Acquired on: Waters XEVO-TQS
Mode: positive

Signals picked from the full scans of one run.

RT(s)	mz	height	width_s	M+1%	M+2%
748	493.363	5.7e5	47	-	-
748	466.801	5.1e5	32	-	-
751	493.299	1.2e6	41	-	-
751	528.438	5.4e5	25	-	-
754	492.851	1.9e6	22	-	-
754	230.814	1.4e6	19	-	-
754	514.805	8.0e5	51	-	-
754	465.393	7.9e5	22	-	-
754	508.725	5.0e5	28	-	-
754	422.702	3.7e5	22	-	-
757	465.969	1.8e6	16	-	-
757	505.844	1.6e6	9	-	-
757	490.995	1.0e6	41	-	-
757	395.820	7.3e5	60	-	-
757	490.291	5.1e5	25	-	-
757	506.101	4.6e5	25	-	-
757	407.853	3.3e5	32	-	-
761	508.149	1.1e6	19	-	-
761	536.951	7.8e5	25	-	-
761	149.016	6.8e5	57	-	-
761	506.805	5.9e5	25	-	-
761	395.884	5.5e5	25	-	-
761	490.163	5.0e5	19	-	-
761	493.492	4.5e5	38	-	-
761	670.082	3.8e5	25	-	-
764	421.678	1.5e6	19	-	-
764	528.118	7.0e5	60	-	-
764	500.980	6.3e5	32	-	-
764	508.085	5.6e5	28	-	-
764	467.057	5.0e5	22	-	-
764	385.643	3.7e5	32	-	-
764	360.873	3.4e5	28	-	-
767	148.632	6.9e5	60	-	-
767	514.677	6.9e5	19	-	-
767	514.997	6.9e5	16	-	-
767	119.958	6.6e5	44	-	-
767	422.510	6.6e5	79	-	-
767	466.929	6.6e5	104	-	-
767	385.771	5.3e5	54	-	-
767	456.753	4.2e5	28	-	-
770	230.750	8.8e5	111	-	-
770	407.981	8.0e5	44	-	-
770	507.701	7.9e5	60	-	-
770	167.001	7.0e5	47	-	-
770	563.705	5.0e5	57	-	-
773	118.357	2.2e6	28	-	-
773	429.614	1.4e6	32	-	-
773	489.907	8.6e5	35	-	-
773	231.199	8.3e5	73	-	-
773	492.403	7.0e5	22	-	-
773	505.716	6.0e5	22	-	-
773	456.881	6.0e5	104	-	-
773	513.653	5.2e5	32	-	-
773	430.318	5.2e5	22	-	-
773	148.568	4.0e5	22	-	-
776	396.204	1.1e6	32	-	-
776	230.878	1.0e6	60	-	-
776	279.010	1.0e6	22	-	-
776	359.145	8.6e5	38	-	-
776	498.996	7.6e5	28	-	-
776	421.358	7.3e5	25	-	-
776	468.914	6.8e5	16	-	-
776	191.003	4.2e5	28	-	-
776	436.591	3.6e5	25	-	-
780	358.825	1.5e6	19	-	-
780	395.500	9.5e5	25	-	-
780	149.080	7.0e5	41	-	-
780	514.741	6.4e5	63	-	-
780	501.300	5.2e5	38	-	-
780	598.908	5.0e5	28	-	-
780	571.962	3.9e5	44	-	-
780	434.799	3.3e5	28	-	-
783	230.942	1.2e6	35	-	-
783	231.134	9.9e5	98	-	-
783	166.809	6.7e5	66	-	-
783	493.684	6.4e5	32	-	-
783	395.756	6.2e5	44	-	-
783	438.895	6.0e5	60	-	-
783	395.564	5.6e5	54	-	-
783	490.611	5.2e5	38	-	-
783	452.080	4.9e5	25	-	-
786	396.268	1.5e6	22	-	-
786	492.595	1.5e6	13	-	-
786	429.742	1.2e6	38	-	-
786	507.445	7.4e5	22	-	-
786	396.588	6.1e5	25	-	-
786	466.481	5.1e5	38	-	-
786	500.532	5.0e5	51	-	-
786	466.993	4.0e5	25	-	-
786	400.876	4.0e5	19	-	-
789	457.073	6.8e5	22	-	-
789	466.417	4.2e5	28	-	-
789	527.990	3.7e5	25	-	-
792	432.047	1.4e6	16	-	-
792	563.833	1.1e6	38	-	-
792	466.737	9.4e5	16	-	-
792	268.833	8.4e5	13	-	-
792	139.735	7.7e5	41	-	-
792	139.799	6.4e5	41	-	-
792	456.689	4.5e5	32	-	-
795	394.540	2.1e6	28	-	-
795	489.779	9.5e5	44	-	-
795	422.894	9.2e5	16	-	-
795	514.421	7.0e5	54	-	-
795	432.623	6.1e5	19	-	-
795	506.869	6.0e5	28	-	-
799	148.504	1.0e6	25	-	-
799	278.882	6.7e5	25	-	-
799	492.339	6.1e5	32	-	-
799	230.558	5.8e5	22	-	-
799	501.108	4.9e5	22	-	-
799	489.587	4.8e5	44	-	-
799	564.089	4.2e5	25	-	-
802	117.845	2.1e6	25	-	-
802	358.889	1.8e6	19	-	-
802	492.787	1.6e6	19	-	-
802	490.163	1.1e6	22	-	-
802	166.873	7.7e5	44	-	-
802	514.357	7.7e5	19	-	-
802	508.853	6.8e5	41	-	-
802	456.753	6.3e5	19	-	-
802	191.067	4.4e5	35	-	-
802	489.459	4.4e5	25	-	-
805	230.622	8.6e5	82	-	-
805	422.638	8.2e5	32	-	-
805	358.505	8.0e5	66	-	-
805	466.673	7.8e5	63	-	-
805	466.353	7.5e5	22	-	-
805	434.927	6.2e5	28	-	-
805	429.806	6.2e5	22	-	-
805	489.715	5.7e5	38	-	-
805	467.121	5.1e5	25	-	-
805	448.944	3.7e5	25	-	-
808	148.696	1.1e6	13	-	-
808	148.888	7.7e5	63	-	-
808	359.273	6.3e5	28	-	-
808	528.118	5.0e5	19	-	-
808	536.567	4.2e5	16	-	-
811	466.609	8.6e5	38	-	-
811	148.568	5.6e5	28	-	-
811	563.641	4.9e5	117	-	-
811	490.227	4.4e5	25	-	-
814	279.010	7.4e5	63	-	-
814	494.132	6.6e5	66	-	-
814	506.677	3.1e5	25	-	-
818	422.382	1.4e6	16	-	-
818	500.852	9.9e5	13	-	-
818	490.035	8.1e5	28	-	-
818	395.948	5.8e5	57	-	-
818	490.995	5.7e5	54	-	-
818	563.769	5.3e5	60	-	-
818	536.823	5.2e5	28	-	-
818	423.342	4.9e5	28	-	-
818	439.151	4.8e5	38	-	-
818	490.803	4.6e5	54	-	-
821	422.318	2.0e6	22	-	-
821	358.761	1.2e6	22	-	-
821	492.467	1.1e6	79	-	-
821	148.824	1.0e6	127	-	-
821	268.898	4.7e5	38	-	-
824	429.934	1.5e6	22	-	-
824	501.044	1.1e6	25	-	-
824	148.952	9.3e5	32	-	-
824	395.692	9.3e5	41	-	-
824	423.150	7.2e5	28	-	-
824	422.766	7.2e5	47	-	-
824	422.958	6.0e5	44	-	-
824	430.190	5.4e5	19	-	-
824	395.820	5.0e5	22	-	-
824	358.441	4.6e5	22	-	-
827	396.076	1.2e6	13	-	-
827	279.138	8.8e5	16	-	-
827	230.558	8.4e5	32	-	-
827	505.716	5.2e5	25	-	-
830	514.805	7.7e5	32	-	-
830	508.277	7.6e5	35	-	-
830	528.246	6.7e5	25	-	-
830	514.485	6.3e5	22	-	-
830	489.843	4.7e5	28	-	-
830	514.229	4.4e5	38	-	-
830	422.574	4.0e5	57	-	-
830	396.204	2.6e5	25	-	-
833	430.062	1.6e6	16	-	-
833	149.016	1.0e6	16	-	-
833	492.403	6.6e5	82	-	-
833	167.001	6.1e5	13	-	-
833	395.884	5.8e5	38	-	-
833	432.751	5.2e5	19	-	-
837	231.007	1.4e6	22	-	-
837	493.876	5.6e5	35	-	-
837	423.086	3.4e5	25	-	-
840	492.339	1.0e6	13	-	-
840	505.780	8.9e5	57	-	-
840	140.055	7.7e5	28	-	-
840	515.061	6.3e5	47	-	-
840	456.817	4.3e5	38	-	-
843	422.062	1.6e6	73	-	-
846	465.777	1.4e6	25	-	-
846	500.724	1.1e6	16	-	-
846	358.633	1.0e6	19	-	-
846	166.745	6.3e5	13	-	-
846	439.023	5.1e5	22	-	-
846	434.927	4.4e5	19	-	-
849	148.888	8.2e5	22	-	-
849	507.445	8.1e5	44	-	-
849	598.716	8.0e5	16	-	-
849	466.417	7.2e5	47	-	-
849	396.076	7.2e5	38	-	-
849	500.532	6.5e5	22	-	-
849	199.708	5.8e5	41	-	-
852	466.481	1.0e6	25	-	-
852	456.689	9.2e5	28	-	-
852	149.080	7.8e5	70	-	-
852	457.009	7.2e5	25	-	-
852	423.022	6.6e5	35	-	-
852	166.873	5.6e5	44	-	-
852	385.643	4.5e5	38	-	-
852	191.195	4.5e5	25	-	-
852	490.611	4.2e5	25	-	-
856	394.668	1.5e6	32	-	-
856	139.927	1.0e6	32	-	-
856	230.878	9.6e5	35	-	-
856	396.268	8.2e5	35	-	-
856	422.446	8.1e5	35	-	-
856	395.884	7.8e5	25	-	-
856	166.617	7.3e5	32	-	-
859	492.723	1.5e6	25	-	-
859	139.799	9.6e5	66	-	-
859	139.607	9.3e5	44	-	-
859	507.829	8.4e5	19	-	-
859	167.129	7.4e5	25	-	-
859	492.019	6.8e5	25	-	-
859	149.144	6.7e5	38	-	-
859	230.494	6.2e5	16	-	-
859	500.596	5.8e5	38	-	-
862	421.742	3.4e6	13	-	-
862	422.702	8.2e5	28	-	-
862	500.916	6.9e5	51	-	-
862	505.716	3.6e5	28	-	-
862	432.303	2.7e5	32	-	-
865	514.357	1.5e6	19	-	-
865	139.991	9.8e5	25	-	-
865	149.016	9.6e5	22	-	-
865	395.436	9.2e5	35	-	-
865	119.766	6.0e5	38	-	-
865	395.628	5.7e5	41	-	-
868	492.659	1.5e6	35	-	-
868	515.189	6.8e5	19	-	-
868	438.639	6.4e5	28	-	-
868	506.229	3.7e5	32	-	-
871	230.686	1.0e6	41	-	-
871	117.525	8.4e5	57	-	-
871	395.756	7.6e5	51	-	-
871	429.998	7.4e5	19	-	-
871	506.741	6.2e5	22	-	-
871	139.735	5.6e5	41	-	-
874	506.164	9.6e5	38	-	-
874	501.044	8.9e5	16	-	-
874	139.863	6.5e5	142	-	-
874	465.457	5.0e5	22	-	-
878	421.614	1.4e6	16	-	-
878	429.806	9.0e5	25	-	-
878	396.012	7.7e5	35	-	-
878	494.004	3.0e5	25	-	-
881	148.760	9.9e5	32	-	-
881	432.111	6.6e5	19	-	-
884	422.958	1.2e6	13	-	-
887	514.741	9.2e5	25	-	-
890	394.604	1.8e6	60	-	-
893	421.934	2.2e6	85	-	-
893	644.864	1.9e6	32	-	-
893	421.742	1.8e6	92	-	-
897	358.505	8.7e6	13	-	-
897	358.825	8.6e6	16	-	-
897	358.953	7.1e6	22	-	-
897	358.697	6.7e6	9	-	-
897	358.633	6.7e6	9	-	-
897	358.761	6.1e6	16	-	-
897	358.569	5.6e6	16	-	-
897	359.081	5.4e6	16	-	-
897	671.746	3.8e6	13	-	-
897	672.258	3.1e6	28	-	-
897	395.116	2.9e6	28	-	-
897	715.717	2.4e6	28	-	-
897	628.798	2.4e6	16	-	-
897	498.996	2.4e6	25	-	-
897	672.898	2.2e6	16	-	-
897	700.548	2.2e6	19	-	-
897	395.052	2.1e6	63	-	-
897	421.870	2.0e6	79	-	-
897	362.729	1.8e6	35	-	-
897	421.486	1.5e6	28	-	-
897	268.833	1.4e6	22	-	-
903	374.314	2.2e6	19	-	-
903	253.024	1.6e6	35	-	-
903	395.244	1.4e6	57	-	-
906	374.186	2.6e6	22	-	-
906	250.784	1.2e6	51	-	-
906	139.095	1.2e6	16	-	-
906	373.802	1.1e6	16	-	-
909	117.845	9.9e6	44	-	-
909	118.293	6.7e6	41	-	-
909	181.018	5.0e6	25	-	-
909	346.152	4.5e6	16	-	-
909	162.009	3.8e6	38	-	-
909	161.945	3.8e6	38	-	-
909	346.088	3.7e6	28	-	-
909	161.817	3.6e6	47	-	-
909	162.073	3.0e6	41	-	-
909	346.344	2.8e6	13	-	-
909	374.378	2.7e6	16	-	-
909	180.442	2.7e6	22	-	-
909	139.927	2.2e6	19	-	-
909	373.866	1.9e6	13	-	-
909	252.704	1.6e6	38	-	-
909	421.614	1.5e6	60	-	-
909	250.720	1.4e6	35	-	-
909	252.640	1.4e6	32	-	-
909	252.768	1.3e6	22	-	-
909	139.671	1.3e6	19	-	-
912	117.973	1.0e7	41	-	-
912	118.165	1.0e7	41	-	-
912	118.101	9.9e6	44	-	-
912	117.717	9.5e6	28	-	-
912	117.909	8.8e6	51	-	-
912	118.229	8.3e6	41	-	-
912	333.927	7.9e6	13	-	-
912	334.311	7.3e6	9	-	-
912	334.183	6.8e6	13	-	-
912	334.055	6.5e6	13	-	-
912	305.572	6.1e6	9	-	-
912	117.653	6.1e6	44	-	-
912	334.439	5.9e6	13	-	-
912	333.671	5.8e6	13	-	-
912	334.247	5.7e6	13	-	-
912	334.119	5.5e6	16	-	-
912	117.589	5.4e6	41	-	-
912	333.799	5.3e6	9	-	-
912	306.021	5.2e6	13	-	-
912	333.863	5.2e6	9	-	-
912	333.735	4.9e6	16	-	-
912	345.896	4.7e6	13	-	-
912	305.893	4.3e6	9	-	-
912	333.991	4.2e6	16	-	-
912	180.826	4.1e6	22	-	-
912	334.375	4.0e6	19	-	-
912	306.276	3.9e6	13	-	-
912	180.634	3.9e6	16	-	-
912	180.890	3.8e6	25	-	-
912	180.698	3.7e6	22	-	-
912	347.816	3.6e6	19	-	-
912	180.762	3.5e6	25	-	-
912	306.148	3.3e6	13	-	-
912	181.082	3.3e6	28	-	-
912	345.832	3.3e6	22	-	-
912	118.357	3.3e6	38	-	-
912	181.146	3.2e6	35	-	-
912	181.211	3.1e6	22	-	-
912	267.681	3.0e6	22	-	-
912	306.213	2.9e6	13	-	-
912	117.525	2.7e6	41	-	-
912	161.689	2.5e6	57	-	-
912	394.860	2.4e6	60	-	-
912	267.873	2.4e6	25	-	-
912	139.991	2.3e6	28	-	-
912	305.956	2.3e6	16	-	-
912	252.576	2.2e6	25	-	-
912	180.506	2.1e6	38	-	-
912	163.801	2.1e6	22	-	-
912	140.055	2.1e6	19	-	-
912	144.920	2.0e6	54	-	-
912	139.863	2.0e6	22	-	-
912	270.114	1.9e6	22	-	-
912	140.119	1.8e6	22	-	-
912	267.489	1.8e6	79	-	-
912	250.400	1.8e6	44	-	-
912	144.728	1.6e6	44	-	-
912	250.848	1.6e6	22	-	-
912	163.609	1.6e6	13	-	-
912	139.735	1.5e6	19	-	-
912	252.832	1.5e6	25	-	-
912	374.250	1.5e6	28	-	-
912	373.994	1.5e6	19	-	-
912	139.799	1.3e6	13	-	-
912	140.183	1.3e6	25	-	-
916	361.065	1.1e7	19	-	-
916	118.037	1.1e7	47	-	-
916	360.681	1.0e7	25	-	-
916	361.129	1.0e7	25	-	-
916	361.193	9.9e6	16	-	-
916	361.385	9.4e6	16	-	-
916	361.257	9.3e6	22	-	-
916	360.809	9.2e6	22	-	-
916	359.593	9.1e6	13	-	-
916	361.001	8.9e6	19	-	-
916	360.937	8.9e6	19	-	-
916	360.617	8.5e6	19	-	-
916	361.321	8.5e6	19	-	-
916	360.873	8.3e6	22	-	-
916	333.607	7.9e6	16	-	-
